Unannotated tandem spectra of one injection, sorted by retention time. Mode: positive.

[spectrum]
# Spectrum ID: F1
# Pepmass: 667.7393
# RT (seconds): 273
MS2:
87.0424 ... 127
89.0582 ... 551
102.0654 ... 205
124.0783 ... 241
133.0832 ... 1000
155.0959 ... 245
166.0869 ... 160
177.1085 ... 510
199.1212 ... 136
221.1341 ... 179

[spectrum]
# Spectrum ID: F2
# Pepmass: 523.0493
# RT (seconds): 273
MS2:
89.0579 ... 710
102.0650 ... 216
124.0777 ... 321
133.0832 ... 1000
144.0734 ... 478
146.0902 ... 155
166.0860 ... 420
177.1081 ... 575
188.0994 ... 291
221.1339 ... 204

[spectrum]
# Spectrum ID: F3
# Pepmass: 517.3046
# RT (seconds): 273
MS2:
89.0580 ... 718
102.0655 ... 457
124.0784 ... 418
133.0832 ... 1000
144.0736 ... 396
146.0910 ... 174
155.0962 ... 168
166.0871 ... 286
177.1077 ... 524
188.0998 ... 247

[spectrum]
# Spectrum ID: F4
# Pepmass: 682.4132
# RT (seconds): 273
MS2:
89.0578 ... 474
102.0650 ... 213
133.0832 ... 1000
146.0903 ... 169
155.0962 ... 238
166.0863 ... 212
177.1081 ... 675
188.0991 ... 168
199.1210 ... 184
221.1329 ... 301

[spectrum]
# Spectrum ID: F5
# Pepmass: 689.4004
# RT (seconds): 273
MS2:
89.0579 ... 620
124.0789 ... 172
133.0830 ... 1000
144.0739 ... 384
166.0871 ... 353
177.1079 ... 690
188.0991 ... 304
210.1120 ... 245
221.1342 ... 256
232.1240 ... 161

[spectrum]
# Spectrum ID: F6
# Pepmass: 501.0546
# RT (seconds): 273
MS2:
73.0276 ... 100
89.0576 ... 409
102.0651 ... 258
124.0778 ... 260
133.0830 ... 1000
144.0735 ... 126
146.0899 ... 154
155.0962 ... 147
166.0868 ... 138
177.1084 ... 336

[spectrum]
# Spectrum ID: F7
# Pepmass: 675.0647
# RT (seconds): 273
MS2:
89.0577 ... 658
102.0657 ... 178
124.0776 ... 217
133.0828 ... 1000
144.0741 ... 393
166.0867 ... 312
177.1085 ... 521
188.0980 ... 237
210.1109 ... 152
221.1347 ... 227

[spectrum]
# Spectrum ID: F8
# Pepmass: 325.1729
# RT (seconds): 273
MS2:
109.0429 ... 1000
166.0612 ... 182
221.0614 ... 117
227.0698 ... 138
234.0670 ... 466
235.0841 ... 104
242.0923 ... 128
246.0690 ... 118
247.0746 ... 231
262.0971 ... 512

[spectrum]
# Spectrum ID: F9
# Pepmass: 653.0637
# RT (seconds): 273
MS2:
89.0577 ... 630
102.0660 ... 173
124.0784 ... 353
131.0677 ... 147
133.0829 ... 1000
146.0907 ... 192
155.0962 ... 229
177.1085 ... 883
199.1253 ... 205
221.1329 ... 181

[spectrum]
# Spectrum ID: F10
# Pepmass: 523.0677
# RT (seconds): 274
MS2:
73.0277 ... 149
80.0533 ... 185
89.0588 ... 668
102.0668 ... 327
124.0789 ... 390
133.0842 ... 1000
144.0754 ... 193
146.0919 ... 131
155.0966 ... 122
177.1097 ... 449

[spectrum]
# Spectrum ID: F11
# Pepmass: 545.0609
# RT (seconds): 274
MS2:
89.0587 ... 779
102.0662 ... 262
124.0787 ... 355
133.0843 ... 1000
144.0748 ... 474
166.0875 ... 520
177.1101 ... 654
188.1008 ... 233
210.1152 ... 167
221.1357 ... 213

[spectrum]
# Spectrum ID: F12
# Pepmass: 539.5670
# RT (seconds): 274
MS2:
89.0588 ... 633
102.0663 ... 309
124.0793 ... 339
133.0842 ... 1000
144.0747 ... 365
146.0914 ... 156
166.0873 ... 254
177.1097 ... 531
188.0999 ... 233
210.1136 ... 170

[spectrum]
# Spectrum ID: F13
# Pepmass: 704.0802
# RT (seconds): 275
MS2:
89.0588 ... 638
102.0651 ... 211
133.0844 ... 1000
144.0748 ... 459
146.0916 ... 226
166.0871 ... 377
177.1100 ... 702
188.1006 ... 437
210.1150 ... 324
221.1345 ... 330

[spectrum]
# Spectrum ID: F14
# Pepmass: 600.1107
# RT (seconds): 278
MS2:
80.0500 ... 147
89.0546 ... 639
102.0617 ... 348
124.0733 ... 332
133.0782 ... 1000
144.0681 ... 179
146.0856 ... 199
155.0900 ... 170
177.1017 ... 515
221.1252 ... 155

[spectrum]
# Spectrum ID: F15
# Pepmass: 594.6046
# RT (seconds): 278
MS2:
89.0546 ... 556
102.0617 ... 244
124.0735 ... 345
133.0780 ... 1000
144.0681 ... 382
146.0852 ... 209
166.0796 ... 321
177.1012 ... 542
188.0927 ... 211
210.1029 ... 155

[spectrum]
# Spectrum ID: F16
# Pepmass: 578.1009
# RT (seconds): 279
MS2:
80.0494 ... 141
89.0543 ... 612
102.0616 ... 334
124.0731 ... 423
133.0782 ... 1000
144.0675 ... 145
146.0855 ... 231
155.0891 ... 174
177.1014 ... 576
221.1253 ... 161

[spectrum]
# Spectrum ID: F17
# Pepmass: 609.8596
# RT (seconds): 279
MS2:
89.0548 ... 502
102.0614 ... 271
124.0737 ... 349
133.0781 ... 1000
144.0682 ... 196
146.0853 ... 197
155.0897 ... 200
166.0802 ... 193
177.1019 ... 595
221.1248 ... 169

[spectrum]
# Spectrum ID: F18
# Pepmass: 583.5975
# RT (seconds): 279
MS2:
89.0547 ... 619
102.0620 ... 281
124.0736 ... 314
133.0780 ... 1000
144.0685 ... 318
146.0855 ... 214
166.0794 ... 359
177.1013 ... 503
188.0918 ... 188
210.1035 ... 154

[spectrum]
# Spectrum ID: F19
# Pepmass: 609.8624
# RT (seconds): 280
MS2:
89.0563 ... 506
102.0636 ... 241
124.0749 ... 338
133.0804 ... 1000
144.0708 ... 145
146.0879 ... 221
155.0926 ... 227
166.0834 ... 138
177.1044 ... 458
188.0963 ... 144

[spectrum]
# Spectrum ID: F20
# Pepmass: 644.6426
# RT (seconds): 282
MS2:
89.0628 ... 551
102.0708 ... 289
124.0848 ... 365
133.0901 ... 1000
144.0818 ... 160
146.0983 ... 200
155.1037 ... 181
166.0956 ... 147
177.1177 ... 527
221.1461 ... 128

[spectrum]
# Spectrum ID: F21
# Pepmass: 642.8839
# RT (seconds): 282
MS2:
89.0627 ... 560
102.0710 ... 268
124.0848 ... 405
133.0901 ... 1000
144.0821 ... 146
146.0984 ... 225
155.1038 ... 205
166.0956 ... 156
177.1177 ... 606
221.1461 ... 187

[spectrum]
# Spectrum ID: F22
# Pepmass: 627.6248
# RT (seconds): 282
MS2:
89.0630 ... 571
102.0709 ... 230
124.0844 ... 313
133.0900 ... 1000
144.0807 ... 323
146.0996 ... 256
166.0961 ... 328
177.1173 ... 646
188.1081 ... 249
210.1227 ... 188

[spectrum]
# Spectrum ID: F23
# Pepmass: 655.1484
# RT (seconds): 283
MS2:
89.0620 ... 411
102.0701 ... 226
124.0837 ... 330
133.0893 ... 1000
144.0797 ... 131
146.0978 ... 209
155.1026 ... 179
166.0938 ... 130
177.1169 ... 563
221.1446 ... 215

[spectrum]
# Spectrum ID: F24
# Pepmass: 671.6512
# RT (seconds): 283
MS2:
89.0621 ... 497
102.0700 ... 193
124.0839 ... 255
133.0894 ... 1000
144.0808 ... 261
146.0975 ... 236
166.0944 ... 329
177.1167 ... 612
188.1082 ... 257
221.1443 ... 259

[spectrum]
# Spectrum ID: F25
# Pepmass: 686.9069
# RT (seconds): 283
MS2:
89.0622 ... 470
102.0701 ... 225
124.0837 ... 326
133.0892 ... 1000
144.0805 ... 153
146.0974 ... 244
155.1027 ... 234
166.0941 ... 149
177.1164 ... 665
221.1438 ... 257

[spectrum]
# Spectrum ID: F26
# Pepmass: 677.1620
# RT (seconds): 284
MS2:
87.0467 ... 132
89.0617 ... 431
102.0694 ... 333
124.0832 ... 361
133.0886 ... 1000
146.0964 ... 204
155.1023 ... 224
177.1153 ... 603
199.1293 ... 141
221.1435 ... 203

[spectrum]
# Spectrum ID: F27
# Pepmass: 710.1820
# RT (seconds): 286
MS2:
89.0622 ... 476
102.0704 ... 239
124.0839 ... 317
133.0894 ... 1000
146.0974 ... 234
155.1037 ... 249
177.1168 ... 634
188.1079 ... 116
199.1297 ... 157
221.1443 ... 242

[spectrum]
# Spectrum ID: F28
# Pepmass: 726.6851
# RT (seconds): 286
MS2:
89.0622 ... 458
124.0840 ... 222
133.0891 ... 1000
144.0806 ... 246
146.0975 ... 217
155.1034 ... 202
166.0939 ... 236
177.1170 ... 687
188.1085 ... 191
221.1440 ... 282

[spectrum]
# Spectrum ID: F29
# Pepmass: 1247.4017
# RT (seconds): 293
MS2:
89.0563 ... 555
133.0815 ... 1000
177.1059 ... 579
221.1302 ... 355
265.1534 ... 276
309.1833 ... 397
1244.0378 ... 357
1244.3623 ... 465
1245.3505 ... 913
1245.6833 ... 821

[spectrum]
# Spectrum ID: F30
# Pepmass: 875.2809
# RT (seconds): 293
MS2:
89.0569 ... 369
133.0812 ... 1000
155.0936 ... 205
168.1005 ... 171
177.1057 ... 693
199.1179 ... 230
221.1293 ... 483
232.1192 ... 149
243.1421 ... 194
265.1542 ... 222

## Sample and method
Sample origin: Homo sapiens
MS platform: maXis
Study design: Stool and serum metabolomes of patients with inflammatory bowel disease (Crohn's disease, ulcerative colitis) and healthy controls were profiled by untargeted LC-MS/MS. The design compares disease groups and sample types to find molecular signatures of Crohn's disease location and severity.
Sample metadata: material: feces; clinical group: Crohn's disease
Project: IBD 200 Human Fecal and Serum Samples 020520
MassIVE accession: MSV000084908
